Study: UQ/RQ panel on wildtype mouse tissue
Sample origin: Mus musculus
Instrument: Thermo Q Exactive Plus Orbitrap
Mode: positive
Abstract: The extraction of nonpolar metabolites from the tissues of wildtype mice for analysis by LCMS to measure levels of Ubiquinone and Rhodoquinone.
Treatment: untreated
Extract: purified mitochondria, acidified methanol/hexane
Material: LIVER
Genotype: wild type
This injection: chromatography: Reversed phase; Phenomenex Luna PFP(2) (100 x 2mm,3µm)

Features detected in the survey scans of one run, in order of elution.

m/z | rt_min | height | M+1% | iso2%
802.003 | 9.74 | 5.4e4 | - | -
859.952 | 9.74 | 5.1e4 | - | -
995.368 | 9.74 | 4.9e4 | - | -
604.634 | 9.74 | 3.2e4 | - | -
938.396 | 9.74 | 8.8e4 | - | -
915.424 | 9.74 | 8.6e4 | - | -
926.397 | 9.74 | 8.5e4 | - | -
782.992 | 9.74 | 8.1e4 | - | -
800.480 | 9.74 | 7.5e4 | - | -
934.917 | 9.74 | 7.4e4 | - | -
778.534 | 9.74 | 6.8e4 | - | -
962.887 | 9.74 | 5.9e4 | - | -
641.361 | 9.74 | 4.8e4 | - | -
739.375 | 9.74 | 4.2e4 | - | -
611.134 | 9.74 | 3.9e4 | - | -
609.637 | 9.74 | 3.5e4 | - | -
868.970 | 9.74 | 8.6e4 | - | -
959.366 | 9.74 | 8.2e4 | - | -
832.460 | 9.74 | 8.1e4 | - | -
948.392 | 9.74 | 8.1e4 | - | -
873.940 | 9.74 | 7.8e4 | - | -
864.968 | 9.74 | 7.5e4 | - | -
902.412 | 9.74 | 7.4e4 | - | -
924.919 | 9.74 | 7.4e4 | - | -
765.064 | 9.74 | 7.2e4 | - | -
829.444 | 9.74 | 7.2e4 | - | -
926.925 | 9.74 | 7.1e4 | - | -
900.744 | 9.74 | 6.6e4 | - | -
960.886 | 9.74 | 6.5e4 | - | -
778.988 | 9.74 | 4.8e4 | - | -
627.627 | 9.74 | 4.0e4 | - | -
772.577 | 9.74 | 8.2e4 | - | -
929.772 | 9.74 | 7.8e4 | - | -
983.381 | 9.74 | 7.7e4 | - | -
885.925 | 9.74 | 7.7e4 | - | -
940.425 | 9.74 | 7.7e4 | - | -
798.971 | 9.74 | 7.6e4 | 89 | -
917.920 | 9.74 | 7.5e4 | 132 | -
883.952 | 9.74 | 7.4e4 | - | -
846.964 | 9.74 | 7.1e4 | - | -
893.924 | 9.74 | 7.1e4 | - | -
796.815 | 9.74 | 6.1e4 | - | -
859.966 | 9.74 | 6.0e4 | - | -
749.529 | 9.74 | 5.3e4 | - | -
728.549 | 9.74 | 5.1e4 | - | -
906.926 | 9.74 | 8.4e4 | - | -
803.001 | 9.74 | 8.1e4 | - | -
910.920 | 9.74 | 7.9e4 | 133 | -
922.920 | 9.74 | 7.8e4 | - | -
978.369 | 9.74 | 7.6e4 | - | -
964.375 | 9.74 | 7.4e4 | - | -
770.985 | 9.74 | 5.6e4 | - | -
872.707 | 9.74 | 5.2e4 | - | -
605.624 | 9.74 | 3.4e4 | - | -
832.955 | 9.74 | 8.7e4 | - | -
966.380 | 9.74 | 8.3e4 | - | -
958.371 | 9.74 | 7.5e4 | - | -
905.920 | 9.74 | 7.4e4 | - | -
802.140 | 9.74 | 7.2e4 | - | -
827.938 | 9.74 | 7.2e4 | 133 | -
876.955 | 9.74 | 7.0e4 | - | -
938.921 | 9.74 | 6.3e4 | - | -
914.923 | 9.74 | 6.2e4 | - | -
811.149 | 9.74 | 5.2e4 | - | -
982.380 | 9.75 | 7.6e4 | - | -
874.465 | 9.75 | 6.9e4 | - | -
770.990 | 9.75 | 6.2e4 | - | -
663.340 | 9.75 | 3.9e4 | - | -
740.660 | 9.75 | 3.7e4 | - | -
620.128 | 9.75 | 2.5e4 | - | -
909.931 | 9.75 | 8.3e4 | - | -
858.946 | 9.75 | 8.1e4 | - | -
816.008 | 9.75 | 7.0e4 | - | -
796.136 | 9.75 | 4.6e4 | - | -
761.732 | 9.75 | 3.8e4 | - | -
739.645 | 9.75 | 3.8e4 | - | -
614.623 | 9.75 | 3.5e4 | - | -
910.455 | 9.75 | 7.7e4 | - | -
774.596 | 9.75 | 6.0e4 | - | -
702.514 | 9.75 | 4.3e4 | - | -
732.554 | 9.75 | 7.2e4 | - | -
924.402 | 9.75 | 7.0e4 | - | -
901.459 | 9.75 | 6.4e4 | - | -
862.625 | 9.75 | 5.5e4 | - | -
949.321 | 9.76 | 6.8e4 | - | -
957.352 | 9.76 | 6.1e4 | - | -
875.460 | 9.76 | 6.0e4 | - | -
869.946 | 9.76 | 5.4e4 | - | -
798.989 | 9.76 | 4.9e4 | - | -
733.560 | 9.76 | 4.6e4 | - | -
824.956 | 9.76 | 5.7e4 | - | -
846.957 | 9.76 | 4.6e4 | - | -
810.942 | 9.76 | 3.9e4 | - | -
824.599 | 9.76 | 3.6e4 | - | -
877.952 | 9.76 | 7.6e4 | - | -
841.948 | 9.76 | 7.3e4 | - | -
771.994 | 9.76 | 6.0e4 | - | -
743.545 | 9.76 | 4.4e4 | - | -
602.518 | 9.76 | 2.8e4 | - | -
833.956 | 9.77 | 7.3e4 | - | -
853.956 | 9.77 | 8.8e4 | - | -
833.587 | 9.77 | 7.1e4 | - | -
781.999 | 9.77 | 6.8e4 | - | -
828.989 | 9.77 | 6.5e4 | - | -
803.012 | 9.77 | 5.5e4 | - | -
747.568 | 9.77 | 4.3e4 | - | -
852.953 | 9.77 | 8.3e4 | - | -
844.458 | 9.77 | 6.6e4 | - | -
865.962 | 9.77 | 4.5e4 | - | -
814.676 | 9.78 | 8.6e4 | - | -
915.450 | 9.78 | 6.8e4 | - | -
872.473 | 9.78 | 4.3e4 | - | -
728.532 | 9.78 | 4.5e4 | - | -
636.384 | 9.78 | 2.8e4 | - | -
831.961 | 9.78 | 5.1e4 | - | -
817.440 | 9.78 | 7.3e4 | - | -
888.572 | 9.78 | 6.5e4 | - | -
790.235 | 9.78 | 5.7e4 | - | -
894.467 | 9.78 | 4.4e4 | - | -
744.435 | 9.78 | 2.5e4 | - | -
815.687 | 9.78 | 5.2e4 | 75 | -
778.537 | 9.78 | 5.2e4 | - | -
761.450 | 9.78 | 4.8e4 | - | -
937.439 | 9.78 | 4.2e4 | - | -
830.972 | 9.78 | 4.0e4 | - | -
729.527 | 9.78 | 2.3e4 | - | -
890.442 | 9.79 | 8.4e4 | - | -
771.572 | 9.79 | 8.5e4 | - | -
842.449 | 9.79 | 6.2e4 | - | -
856.947 | 9.79 | 5.3e4 | - | -
840.953 | 9.79 | 5.3e4 | - | -
803.010 | 9.79 | 5.1e4 | - | -
827.468 | 9.79 | 4.5e4 | - | -
811.962 | 9.79 | 4.1e4 | - | -
829.444 | 9.79 | 5.5e4 | - | -
932.440 | 9.79 | 5.0e4 | - | -
816.550 | 9.79 | 3.9e4 | - | -
831.432 | 9.79 | 7.8e4 | - | -
814.699 | 9.79 | 7.8e4 | - | -
829.459 | 9.79 | 6.5e4 | - | -
843.460 | 9.79 | 3.9e4 | - | -
837.422 | 9.80 | 3.7e4 | - | -
778.982 | 9.80 | 3.6e4 | - | -
775.995 | 9.80 | 7.1e4 | - | -
905.441 | 9.80 | 5.9e4 | - | -
874.486 | 9.80 | 5.0e4 | 70 | -
828.950 | 9.80 | 3.7e4 | - | -
636.383 | 9.80 | 2.4e4 | - | -
743.548 | 9.80 | 8.6e4 | - | -
933.432 | 9.80 | 5.7e4 | - | -
946.321 | 9.80 | 5.0e4 | - | -
889.435 | 9.80 | 4.2e4 | - | -
855.932 | 9.80 | 4.0e4 | - | -
952.316 | 9.80 | 3.1e4 | - | -
790.037 | 9.80 | 3.1e4 | - | -
758.712 | 9.80 | 2.7e4 | - | -
800.627 | 9.80 | 2.1e4 | - | -
949.293 | 9.80 | 7.5e4 | - | -
863.435 | 9.80 | 7.2e4 | - | -
872.704 | 9.80 | 4.0e4 | - | -
776.395 | 9.80 | 3.5e4 | - | -
843.961 | 9.80 | 3.0e4 | - | -
794.556 | 9.80 | 8.2e4 | - | -
969.427 | 9.80 | 6.4e4 | - | -
842.459 | 9.80 | 4.4e4 | - | -
827.475 | 9.80 | 3.9e4 | - | -
729.528 | 9.81 | 3.0e4 | - | -
844.989 | 9.81 | 2.2e4 | - | -
789.624 | 9.81 | 7.6e4 | - | -
771.589 | 9.81 | 7.2e4 | - | -
760.467 | 9.81 | 5.4e4 | - | -
912.457 | 9.81 | 5.3e4 | - | -
774.594 | 9.81 | 4.3e4 | - | -
947.296 | 9.81 | 7.5e4 | - | -
765.149 | 9.81 | 7.3e4 | - | -
878.414 | 9.81 | 5.9e4 | - | -
940.468 | 9.81 | 5.8e4 | - | -
935.454 | 9.81 | 4.4e4 | - | -
877.410 | 9.81 | 4.2e4 | - | -
852.980 | 9.81 | 3.5e4 | - | -
782.002 | 9.81 | 3.1e4 | - | -
964.483 | 9.81 | 5.8e4 | - | -
854.945 | 9.81 | 4.7e4 | - | -
905.588 | 9.81 | 4.5e4 | - | -
872.470 | 9.81 | 3.7e4 | - | -
843.443 | 9.81 | 3.2e4 | - | -
763.617 | 9.81 | 2.4e4 | - | -
791.860 | 9.81 | 2.3e4 | - | -
863.449 | 9.81 | 5.3e4 | - | -
761.733 | 9.81 | 1.9e4 | - | -
968.489 | 9.82 | 7.1e4 | - | -
835.446 | 9.82 | 5.3e4 | - | -
818.581 | 9.82 | 2.4e4 | - | -
815.549 | 9.82 | 4.9e4 | - | -
896.461 | 9.82 | 4.3e4 | - | -
902.758 | 9.82 | 2.2e4 | - | -
771.584 | 9.82 | 8.8e4 | 65 | -
838.570 | 9.82 | 8.3e4 | - | -
915.462 | 9.82 | 8.2e4 | - | -
994.502 | 9.82 | 7.1e4 | - | -
814.703 | 9.82 | 6.0e4 | - | -
971.429 | 9.82 | 5.8e4 | - | -
836.928 | 9.82 | 5.0e4 | - | -
996.495 | 9.82 | 3.5e4 | - | -
849.947 | 9.82 | 3.5e4 | - | -
993.502 | 9.82 | 3.3e4 | - | -
848.619 | 9.82 | 2.4e4 | - | -
869.943 | 9.82 | 2.3e4 | - | -
775.391 | 9.82 | 7.3e4 | - | -
943.478 | 9.82 | 7.2e4 | - | -
981.285 | 9.82 | 4.8e4 | - | -
986.292 | 9.82 | 4.0e4 | - | -
839.943 | 9.82 | 3.1e4 | - | -
906.610 | 9.82 | 2.4e4 | - | -
878.388 | 9.82 | 7.4e4 | - | -
879.411 | 9.82 | 6.0e4 | - | -
944.506 | 9.82 | 5.7e4 | - | -
611.496 | 9.82 | 2.4e4 | - | -
948.297 | 9.83 | 7.2e4 | - | -
796.581 | 9.83 | 5.6e4 | - | -
822.585 | 9.83 | 2.1e4 | - | -
983.278 | 9.83 | 6.9e4 | 82 | -
897.473 | 9.83 | 6.3e4 | - | -
841.445 | 9.83 | 5.0e4 | - | -
730.548 | 9.83 | 1.9e4 | - | -
765.295 | 9.83 | 8.4e4 | - | -
833.425 | 9.83 | 6.4e4 | - | -
863.445 | 9.83 | 6.3e4 | - | -
728.533 | 9.83 | 5.0e4 | - | -
652.534 | 9.83 | 4.7e4 | 62 | -
931.441 | 9.83 | 4.0e4 | - | -
981.299 | 9.83 | 3.8e4 | - | -
965.478 | 9.83 | 3.0e4 | - | -
813.005 | 9.83 | 2.5e4 | - | -
818.944 | 9.84 | 2.6e4 | - | -
751.392 | 9.84 | 2.2e4 | - | -
980.278 | 9.84 | 7.7e4 | - | -
911.436 | 9.84 | 7.3e4 | - | -
985.268 | 9.84 | 5.7e4 | - | -
877.408 | 9.84 | 5.2e4 | - | -
938.461 | 9.84 | 4.7e4 | - | -
990.463 | 9.84 | 4.0e4 | - | -
995.483 | 9.84 | 3.4e4 | - | -
900.744 | 9.84 | 3.2e4 | - | -
817.461 | 9.84 | 2.7e4 | - | -
824.612 | 9.84 | 2.7e4 | - | -
852.969 | 9.84 | 2.5e4 | - | -
763.620 | 9.84 | 2.1e4 | - | -
800.624 | 9.84 | 2.1e4 | - | -
965.469 | 9.84 | 3.3e4 | - | -
944.298 | 9.84 | 8.6e4 | - | -
969.419 | 9.84 | 5.8e4 | - | -
898.475 | 9.84 | 5.6e4 | - | -
851.465 | 9.84 | 5.2e4 | - | -
772.596 | 9.84 | 5.0e4 | - | -
992.503 | 9.84 | 6.9e4 | - | -
862.436 | 9.84 | 3.9e4 | - | -
855.923 | 9.84 | 3.2e4 | - | -
862.413 | 9.85 | 5.2e4 | - | -
797.584 | 9.85 | 3.6e4 | - | -
849.944 | 9.85 | 3.4e4 | - | -
939.480 | 9.85 | 8.0e4 | 74 | -
969.434 | 9.85 | 6.0e4 | - | -
833.588 | 9.85 | 5.6e4 | - | -
863.429 | 9.85 | 4.7e4 | - | -
910.545 | 9.85 | 4.5e4 | - | -
973.418 | 9.85 | 3.8e4 | - | -
967.464 | 9.85 | 3.7e4 | - | -
845.467 | 9.85 | 3.4e4 | - | -
993.490 | 9.85 | 3.3e4 | - | -
937.458 | 9.85 | 7.2e4 | - | -
795.567 | 9.85 | 3.4e4 | - | -
872.711 | 9.85 | 2.5e4 | - | -
832.417 | 9.85 | 8.1e4 | - | -
868.453 | 9.85 | 4.2e4 | - | -
872.702 | 9.85 | 2.5e4 | - | -
956.328 | 9.86 | 2.6e4 | - | -
843.439 | 9.86 | 2.4e4 | - | -
850.457 | 9.86 | 8.1e4 | - | -
886.412 | 9.86 | 6.4e4 | - | -
884.434 | 9.86 | 5.9e4 | - | -
778.541 | 9.86 | 3.5e4 | - | -
943.480 | 9.86 | 5.8e4 | - | -
845.451 | 9.86 | 4.1e4 | - | -
815.534 | 9.86 | 3.9e4 | - | -
996.493 | 9.86 | 2.9e4 | - | -
900.741 | 9.86 | 2.6e4 | - | -
877.579 | 9.87 | 8.4e4 | - | -
991.402 | 9.87 | 3.5e4 | - | -
817.995 | 9.87 | 2.4e4 | - | -
824.612 | 9.87 | 2.4e4 | - | -
790.943 | 9.87 | 1.9e4 | - | -
789.010 | 9.87 | 2.4e4 | - | -
833.413 | 9.87 | 6.0e4 | - | -
900.546 | 9.87 | 4.6e4 | - | -
906.599 | 9.87 | 4.1e4 | - | -
690.508 | 9.87 | 2.2e4 | - | -
954.330 | 9.87 | 2.1e4 | - | -
789.495 | 9.88 | 7.4e4 | - | -
938.448 | 9.88 | 3.8e4 | - | -
838.409 | 9.88 | 7.4e4 | - | -
850.469 | 9.88 | 6.6e4 | - | -
943.505 | 9.88 | 6.6e4 | - | -
902.568 | 9.88 | 4.9e4 | - | -
805.992 | 9.88 | 4.1e4 | - | -
989.406 | 9.88 | 2.9e4 | - | -
809.581 | 9.88 | 7.3e4 | - | -
917.453 | 9.88 | 4.4e4 | - | -
892.480 | 9.88 | 2.1e4 | - | -
983.296 | 9.88 | 3.2e4 | - | -
829.436 | 9.88 | 2.2e4 | - | -
789.518 | 9.89 | 6.5e4 | - | -
789.647 | 9.89 | 6.1e4 | - | -
969.427 | 9.89 | 5.9e4 | 62 | -
877.383 | 9.89 | 4.8e4 | - | -
827.474 | 9.89 | 2.3e4 | - | -
878.387 | 9.89 | 7.0e4 | - | -
973.415 | 9.89 | 4.0e4 | - | -
851.470 | 9.89 | 3.4e4 | - | -
778.541 | 9.89 | 2.7e4 | - | -
649.409 | 9.89 | 1.9e4 | - | -
948.318 | 9.89 | 3.1e4 | - | -
991.402 | 9.89 | 3.0e4 | - | -
863.437 | 9.89 | 4.2e4 | - | -
896.466 | 9.89 | 4.2e4 | - | -
817.437 | 9.89 | 2.5e4 | - | -
869.458 | 9.89 | 2.1e4 | - | -
838.436 | 9.89 | 6.1e4 | - | -
877.405 | 9.89 | 4.9e4 | - | -
845.464 | 9.89 | 3.3e4 | - | -
964.463 | 9.90 | 3.2e4 | - | -
772.598 | 9.90 | 4.8e4 | - | -
790.941 | 9.90 | 2.2e4 | - | -
904.438 | 9.90 | 1.8e4 | - | -
886.434 | 9.90 | 5.9e4 | - | -
946.319 | 9.90 | 3.4e4 | - | -
917.460 | 9.90 | 3.3e4 | - | -
878.560 | 9.90 | 3.3e4 | - | -
988.457 | 9.90 | 2.1e4 | - | -
861.568 | 9.91 | 5.3e4 | - | -
798.601 | 9.91 | 2.4e4 | - | -
789.493 | 9.91 | 7.2e4 | - | -
814.676 | 9.91 | 5.0e4 | - | -
935.460 | 9.91 | 3.2e4 | - | -
875.486 | 9.91 | 2.9e4 | - | -
708.507 | 9.91 | 2.3e4 | - | -
900.740 | 9.91 | 1.9e4 | - | -
967.464 | 9.91 | 3.6e4 | - | -
893.471 | 9.91 | 2.2e4 | - | -
764.896 | 9.91 | 6.7e4 | - | -
967.491 | 9.91 | 3.6e4 | - | -
839.445 | 9.91 | 3.2e4 | - | -
800.623 | 9.91 | 2.1e4 | - | -
703.521 | 9.91 | 2.0e4 | - | -
789.624 | 9.91 | 5.2e4 | - | -
911.450 | 9.91 | 4.2e4 | - | -
878.582 | 9.91 | 4.1e4 | - | -
853.432 | 9.91 | 3.6e4 | - | -
872.468 | 9.91 | 2.9e4 | - | -
809.582 | 9.92 | 8.6e4 | - | -
789.648 | 9.92 | 5.7e4 | - | -
988.450 | 9.92 | 2.1e4 | - | -
944.479 | 9.92 | 3.0e4 | - | -
969.413 | 9.92 | 4.7e4 | - | -
845.454 | 9.92 | 4.0e4 | - | -
878.557 | 9.92 | 3.7e4 | - | -
863.441 | 9.92 | 3.5e4 | - | -
803.019 | 9.92 | 2.5e4 | - | -
843.454 | 9.92 | 2.0e4 | - | -
796.579 | 9.93 | 6.0e4 | - | -
861.563 | 9.93 | 5.8e4 | - | -
943.504 | 9.93 | 5.3e4 | - | -
795.575 | 9.93 | 2.6e4 | - | -
824.612 | 9.93 | 1.9e4 | - | -
986.444 | 9.93 | 1.8e4 | - | -
884.540 | 9.93 | 3.6e4 | - | -
932.442 | 9.93 | 3.1e4 | - | -
926.517 | 9.93 | 2.6e4 | - | -
972.434 | 9.93 | 2.2e4 | - | -
798.000 | 9.93 | 1.9e4 | - | -
665.463 | 9.93 | 1.9e4 | - | -
765.235 | 9.94 | 7.9e4 | - | -
764.150 | 9.94 | 5.7e4 | - | -
839.445 | 9.94 | 2.9e4 | - | -
774.593 | 9.94 | 2.8e4 | - | -
796.452 | 9.94 | 2.6e4 | - | -
882.436 | 9.94 | 7.1e4 | - | -
839.586 | 9.94 | 1.9e4 | - | -
850.468 | 9.95 | 4.5e4 | - | -
801.682 | 9.95 | 2.1e4 | - | -
798.449 | 9.95 | 2.1e4 | - | -
902.592 | 9.95 | 7.9e4 | - | -
858.424 | 9.95 | 7.7e4 | - | -
968.480 | 9.95 | 4.5e4 | - | -
935.451 | 9.95 | 3.4e4 | - | -
790.939 | 9.95 | 1.9e4 | - | -
833.605 | 9.95 | 5.3e4 | - | -
845.453 | 9.95 | 3.7e4 | - | -
938.445 | 9.95 | 3.2e4 | - | -
853.425 | 9.95 | 2.9e4 | - | -
